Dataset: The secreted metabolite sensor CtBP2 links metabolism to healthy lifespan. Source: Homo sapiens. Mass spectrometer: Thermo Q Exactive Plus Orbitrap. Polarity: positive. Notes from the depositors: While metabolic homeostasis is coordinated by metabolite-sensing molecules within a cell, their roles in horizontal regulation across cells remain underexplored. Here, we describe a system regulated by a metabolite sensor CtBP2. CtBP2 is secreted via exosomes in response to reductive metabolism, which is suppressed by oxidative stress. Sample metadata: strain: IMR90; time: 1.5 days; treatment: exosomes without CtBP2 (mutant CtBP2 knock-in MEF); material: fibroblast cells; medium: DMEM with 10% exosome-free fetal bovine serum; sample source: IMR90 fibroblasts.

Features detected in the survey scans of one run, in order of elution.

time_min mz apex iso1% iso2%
8.69 340.175 2.5e4 - -
8.69 354.190 2.5e4 - -
8.69 165.078 2.4e4 - -
8.69 104.061 2.1e4 - -
8.69 163.977 1.9e4 - -
8.69 121.078 1.5e4 - -
8.69 166.499 1.3e4 - -
8.69 79.054 1.2e4 - -
8.69 583.746 1.2e4 - -
8.69 149.060 8.5e4 - -
8.69 161.360 8.2e4 - -
8.69 107.049 7.1e4 - -
8.69 91.039 2.8e4 - -
8.69 370.221 2.2e4 - -
8.69 91.054 2.1e4 - -
8.69 380.206 2.0e4 - -
8.69 168.102 1.8e4 - -
8.69 624.033 1.7e4 - -
8.69 165.856 1.6e4 - -
8.69 204.042 1.6e4 - -
8.69 524.394 1.5e4 - -
8.69 165.676 1.4e4 - -
8.69 556.362 1.4e4 - -
8.69 359.155 1.3e4 - -
8.70 281.149 4.8e4 - -
8.70 104.058 2.1e4 - -
8.70 93.070 1.7e4 - -
8.70 165.078 1.6e4 - -
8.70 105.045 1.2e4 - -
8.71 166.111 7.7e4 7 -
8.71 87.080 4.9e4 - -
8.71 136.112 1.9e4 - -
8.71 324.180 1.7e4 - -
8.71 300.180 1.5e4 - -
8.71 295.128 1.3e4 - -
8.71 336.180 1.3e4 - -
8.72 430.243 1.1e5 25 -
8.72 150.969 6.7e4 - -
8.72 84.044 6.6e4 - -
8.72 166.092 5.5e4 - -
8.72 304.113 2.1e4 - -
8.72 149.002 2.0e4 - -
8.72 221.059 1.6e4 - -
8.73 263.146 2.4e4 15 -
8.73 297.122 1.9e4 - -
8.73 667.086 1.7e4 - -
8.73 118.050 1.2e4 - -
8.74 659.984 2.3e4 21 -
8.75 333.176 1.8e4 - -
8.75 278.145 1.2e4 - -
8.75 133.080 4.2e4 - -
8.75 69.113 2.2e4 - -
8.75 113.060 1.3e4 - -
8.75 101.060 1.2e4 - -
8.75 99.044 1.2e4 - -
8.76 335.593 4.6e4 23 -
8.76 224.128 2.3e4 11 -
8.76 320.108 2.3e4 14 -
8.76 197.128 1.6e4 - -
8.76 148.057 1.6e4 - -
8.77 249.071 4.7e4 11 -
8.77 359.315 1.9e4 26 -
8.77 141.091 1.3e4 - -
8.79 168.979 2.3e4 - -
8.80 274.201 6.5e4 14 -
8.80 218.138 1.2e4 - -
8.81 69.113 2.9e4 - -
8.81 416.227 1.8e4 23 -
8.81 141.091 1.3e4 - -
8.81 111.011 1.3e4 - -
8.82 239.069 1.4e4 - -
8.82 342.117 1.2e4 - -
8.82 249.155 1.4e5 11 2
8.83 118.083 1.8e4 - -
8.84 120.090 3.4e4 - -
8.84 375.150 1.6e4 16 -
8.84 342.601 1.3e4 28 -
8.85 140.068 3.3e4 6 -
8.85 156.042 1.9e4 - -
8.85 121.035 1.2e4 - -
8.86 352.243 9.3e4 15 -
8.86 165.054 6.3e4 - -
8.86 257.147 2.4e4 11 -
8.86 273.121 1.5e4 - -
8.86 115.243 1.2e4 - -
8.87 130.050 5.4e4 - -
8.87 164.984 3.6e4 - -
8.87 198.148 1.7e4 - -
8.87 355.609 1.2e4 26 -
8.88 147.044 2.9e4 - -
8.88 91.054 2.2e4 - -
8.88 304.150 1.4e4 - -
8.89 119.049 1.2e5 12 -
8.89 176.663 4.4e4 - -
8.89 337.603 2.0e4 - -
8.89 120.056 1.6e4 - -
8.89 325.123 1.3e4 - -
8.90 187.753 6.4e4 - -
8.90 132.958 3.0e4 - -
8.90 361.182 2.8e4 23 -
8.91 147.044 1.1e5 18 -
8.91 91.054 8.1e4 - -
8.91 176.661 6.7e4 - -
8.91 95.049 5.5e4 - -
8.91 121.065 4.1e4 - -
8.91 107.049 3.3e4 8 -
8.91 182.345 2.2e4 - -
8.91 184.096 1.7e4 - -
8.91 152.107 1.5e4 - -
8.91 137.059 1.5e4 - -
8.91 181.817 1.4e4 - -
8.91 332.181 1.3e4 - -
8.91 181.610 1.2e4 - -
8.92 803.101 1.2e5 28 -
8.92 175.108 2.6e4 - -
8.92 122.027 2.5e4 - -
8.92 347.126 1.9e4 - -
8.92 120.056 1.8e4 - -
8.92 311.123 1.7e4 - -
8.92 370.185 1.5e4 - -
8.92 386.216 1.3e4 - -
8.93 359.315 7.9e4 - -
8.93 329.134 2.5e4 - -
8.93 282.005 1.5e4 - -
8.93 340.174 1.2e4 - -
8.93 373.207 1.2e4 25 -
8.93 368.169 1.1e4 - -
8.94 182.055 2.0e4 - -
8.94 182.068 1.8e4 - -
8.94 356.170 1.4e4 - -
8.94 118.942 1.3e4 - -
8.94 573.724 1.2e4 95 -
8.94 178.964 1.2e4 - -
8.95 363.187 2.9e4 17 -
8.95 366.201 2.3e4 - -
8.96 659.984 3.0e4 - -
8.96 420.197 1.3e4 - -
8.97 189.123 6.0e4 8 -
8.98 306.092 1.9e4 - -
8.99 168.979 4.4e4 - -
9.00 361.171 1.5e4 - -
9.01 137.046 9.2e4 5 -
9.01 401.214 1.4e4 15 -
9.01 90.055 1.9e4 - -
9.02 111.011 1.2e4 - -
9.03 382.196 1.6e4 22 -
9.03 77.023 1.6e4 - -
9.03 157.086 1.3e4 - -
9.04 331.284 1.6e4 23 -
9.05 406.181 2.2e4 22 -
9.05 306.747 1.8e4 34 -
9.05 459.617 1.5e4 29 -
9.05 218.138 1.3e4 - -
9.06 371.112 1.3e4 34 -
9.07 377.202 1.3e4 23 -
9.07 69.113 3.8e4 - -
9.07 198.065 2.3e4 19 -
9.07 99.044 1.2e4 - -
9.08 375.187 1.1e4 25 -
9.09 132.102 3.0e4 8 -
9.09 136.953 1.5e4 - -
9.09 180.979 1.4e4 - -
9.09 182.995 1.3e4 - -
9.09 196.974 1.2e4 - -
9.10 141.091 1.6e4 - -
9.10 371.604 1.4e4 27 -
9.11 116.034 2.9e4 - -
9.11 119.016 1.6e4 - -
9.11 136.042 1.6e4 - -
9.11 610.232 1.5e4 57 -
9.11 369.132 1.3e4 21 -
9.13 118.086 1.5e5 - -
9.13 74.023 4.3e4 - -
9.13 158.117 3.1e4 11 -
9.13 558.208 1.6e4 59 -
9.15 393.160 1.7e4 - -
9.16 137.615 4.2e4 - -
9.16 130.611 4.1e4 - -
9.16 89.043 2.2e4 - -
9.16 233.969 1.5e4 - -
9.16 454.038 1.2e4 - -
9.17 405.208 9.5e4 18 -
9.17 450.269 3.2e4 - -
9.17 667.086 3.2e4 12 -
9.17 133.074 1.4e4 - -
9.17 308.133 1.2e4 11 -
9.18 134.048 5.7e4 - -
9.18 130.610 3.0e4 - -
9.18 137.616 2.7e4 - -
9.18 365.112 2.4e4 - -
9.18 134.027 2.3e4 - -
9.18 134.050 1.9e4 - -
9.18 134.096 1.4e4 - -
9.18 322.149 1.2e4 - -
9.19 134.063 3.8e4 - -
9.19 427.094 2.3e4 19 -
9.19 134.037 1.6e4 - -
9.20 164.055 5.1e4 - -
9.20 214.051 3.6e4 - -
9.20 134.062 3.0e4 - -
9.20 407.177 2.4e4 - -
9.21 191.102 3.0e4 - -
9.23 447.141 5.9e4 37 -
9.23 141.091 1.5e4 - -
9.24 320.090 2.7e4 13 -
9.25 157.086 1.2e4 - -
9.26 405.197 2.0e4 16 -
9.26 141.091 1.3e4 - -
9.27 170.980 1.2e4 - -
9.28 454.181 7.6e4 20 4
9.28 430.229 1.2e4 16 -
9.30 141.091 1.4e4 - -
9.30 113.060 1.2e4 - -
9.31 130.050 3.1e4 - -
9.32 167.013 3.3e4 - -
9.34 132.958 1.9e4 - -
9.34 115.075 1.5e4 - -
9.35 168.979 5.1e4 - -
9.35 182.995 1.4e4 - -
9.35 180.979 1.3e4 - -
9.36 418.630 1.2e5 28 -
9.36 659.984 1.1e5 13 9
9.36 137.029 1.2e4 - -
9.37 362.155 1.3e4 19 -
9.38 423.172 2.3e4 20 -
9.39 435.208 4.0e4 21 -
9.39 141.091 1.5e4 - -
9.40 468.164 2.5e4 38 -
9.41 215.128 2.0e4 - -
9.41 218.138 1.4e4 13 -
9.41 101.060 1.3e4 - -
9.41 377.129 1.2e4 18 -
9.42 69.113 4.3e4 - -
9.43 111.011 1.3e4 - -
9.44 74.096 5.7e4 - -
9.44 437.187 2.5e4 13 -
9.44 320.090 2.3e4 - -
9.45 271.564 2.3e4 - -
9.45 243.074 1.4e4 - -
9.47 86.060 3.2e4 - -
9.47 291.097 2.8e4 22 -
9.47 450.182 1.9e4 18 -
9.47 249.155 1.6e4 - -
9.48 753.085 4.8e4 22 -
9.48 449.224 3.7e4 17 -
9.48 263.123 3.0e4 9 -
9.48 279.570 1.6e4 17 -
9.49 279.074 3.2e4 23 -
9.49 313.106 2.7e4 9 -
9.49 476.143 2.4e4 29 -
9.50 113.060 1.2e4 - -
9.51 141.091 1.2e4 - -
9.52 69.113 3.1e4 - -
9.52 254.589 1.3e4 18 -
9.52 364.098 1.2e4 - -
9.55 307.143 3.5e4 - -
9.56 472.240 2.2e4 20 -
9.56 308.070 1.1e4 - -
9.57 132.958 2.2e4 - -
9.57 309.584 1.6e4 - -
9.57 179.047 1.4e4 - -
9.58 84.042 1.4e4 - -
9.58 613.660 1.3e4 - -
9.58 319.592 6.6e4 - -
9.58 334.042 4.1e4 37 -
9.58 68.127 2.4e4 - -
9.58 307.572 2.3e4 - -
9.58 177.031 2.0e4 - -
9.58 472.221 1.7e4 - -
9.58 243.034 1.6e4 - -
9.58 320.125 1.6e4 - -
9.58 318.073 1.5e4 - -
9.59 68.127 1.5e5 - -
9.59 309.078 6.9e4 30 -
9.59 295.292 6.5e4 - -
9.59 130.049 2.6e4 - -
9.59 306.075 2.5e4 - -
9.59 766.699 2.3e4 61 -
9.59 624.033 2.1e4 - -
9.59 307.660 1.7e4 - -
9.59 436.149 1.7e4 - -
9.59 295.765 1.6e4 - -
9.59 76.895 1.2e4 - -
9.59 306.504 1.2e4 52 -
9.59 67.566 1.2e4 - -
9.60 339.054 7.6e4 24 9
9.60 84.043 6.5e4 - -
9.60 319.595 6.2e4 - -
9.60 484.116 4.5e4 - -
9.60 278.134 3.6e4 12 -
9.60 130.050 3.3e4 - -
9.60 275.567 3.3e4 32 -
9.60 76.769 2.6e4 - -
9.60 84.043 2.1e4 - -
9.60 488.235 1.4e4 - -
9.60 260.124 1.2e4 - -
9.61 66.063 2.2e4 - -
9.61 326.056 2.1e4 - -
9.61 319.062 1.8e4 - -
9.61 484.101 1.7e4 - -
9.61 269.562 1.5e4 - -
9.61 233.131 1.5e4 - -
9.62 307.068 5.3e4 - -
9.62 315.080 4.8e4 - -
9.62 310.106 2.8e4 - -
9.62 298.569 2.4e4 - -
9.62 149.002 2.2e4 - -
9.62 299.070 1.8e4 - -
9.62 767.200 1.7e4 - -
9.63 294.111 2.0e4 - -
9.64 262.139 3.9e4 20 26
9.64 246.144 3.7e4 15 -
9.64 84.044 3.3e4 - -
9.65 87.080 3.7e4 - -
9.65 263.106 1.7e4 - -
9.65 753.096 1.2e4 - -
9.65 182.081 3.4e4 - -
9.65 330.076 2.3e4 - -
9.66 248.160 2.7e4 - -
9.66 216.170 1.7e4 - -
9.67 205.082 3.7e4 - -
9.67 232.165 3.2e4 11 -
9.67 495.281 1.5e4 32 -
9.68 249.155 1.6e4 - -
9.68 141.091 1.5e4 - -
9.70 219.097 2.8e4 10 -
9.71 247.101 1.4e4 24 -
9.76 527.244 1.6e4 27 -
9.77 87.080 3.5e4 - -
9.78 494.209 2.8e4 19 -
9.79 130.050 1.6e4 - -
9.79 141.091 1.4e4 - -
9.80 233.113 2.8e4 8 -
9.81 180.069 1.2e4 - -
9.82 113.060 1.3e4 - -
9.83 130.050 1.9e4 - -
9.84 254.589 1.3e4 15 -
9.84 157.086 1.3e4 - -
9.87 118.086 1.3e5 - -
9.90 314.103 5.6e4 25 -
9.91 246.564 1.3e4 25 -
9.92 235.092 4.0e4 9 -
9.93 101.060 1.4e4 - -
9.94 325.422 1.2e4 - -
9.95 61.040 1.2e4 - -
9.96 531.185 3.2e4 22 -
9.96 255.081 1.8e4 18 -
9.96 141.091 1.5e4 - -
9.97 87.080 3.5e4 - -
9.97 221.092 1.7e4 - -
9.97 132.958 1.7e4 - -
9.97 169.086 1.2e4 - -
9.98 303.150 6.0e4 34 -
9.98 605.292 1.8e4 34 -
10.00 221.077 1.1e5 10 -
10.00 220.081 2.0e4 - -
10.01 118.086 1.3e5 - -
10.01 254.589 8.8e4 21 -
10.02 208.081 1.2e4 - -
10.03 284.098 1.3e5 10 -
10.03 248.087 9.5e4 10 -
10.03 566.318 2.3e4 29 -
10.03 249.108 8.3e4 11 -
10.04 194.048 9.9e4 8 5
10.05 385.127 1.4e4 38 -
10.06 321.639 2.8e4 25 -
10.06 281.113 2.6e4 15 -
10.06 201.112 1.8e4 - -
10.06 141.091 1.6e4 - -
10.06 169.086 1.2e4 - -
10.07 642.272 1.8e4 28 -
10.09 238.092 1.2e5 9 -
10.09 87.080 3.6e4 - -
10.09 194.117 2.2e4 - -
10.10 118.086 1.3e5 - -
10.10 251.069 8.7e4 9 5
10.11 264.094 2.7e4 23 -
10.12 77.023 1.6e4 - -
10.13 205.082 1.1e5 7 -
10.13 272.091 1.4e4 - -
10.13 169.086 1.2e4 - -
10.15 255.081 5.2e4 21 -
10.16 215.128 1.9e4 16 -
10.16 218.138 1.5e4 - -
10.16 262.103 2.7e4 - -
10.18 241.109 2.2e4 20 -
10.19 252.107 7.9e4 9 -
10.19 481.211 3.1e4 21 5
10.20 222.097 3.0e4 8 -
10.20 391.283 2.3e4 - -
10.21 74.096 5.0e4 - -
10.22 69.113 4.4e4 - -
10.22 132.958 2.3e4 - -
10.22 234.067 1.3e4 - -
10.24 87.080 3.6e4 - -
10.25 115.075 1.5e4 - -
10.25 113.060 1.3e4 - -
10.25 99.044 1.2e4 - -
10.26 263.087 8.7e4 8 2
10.27 118.086 1.3e5 - -
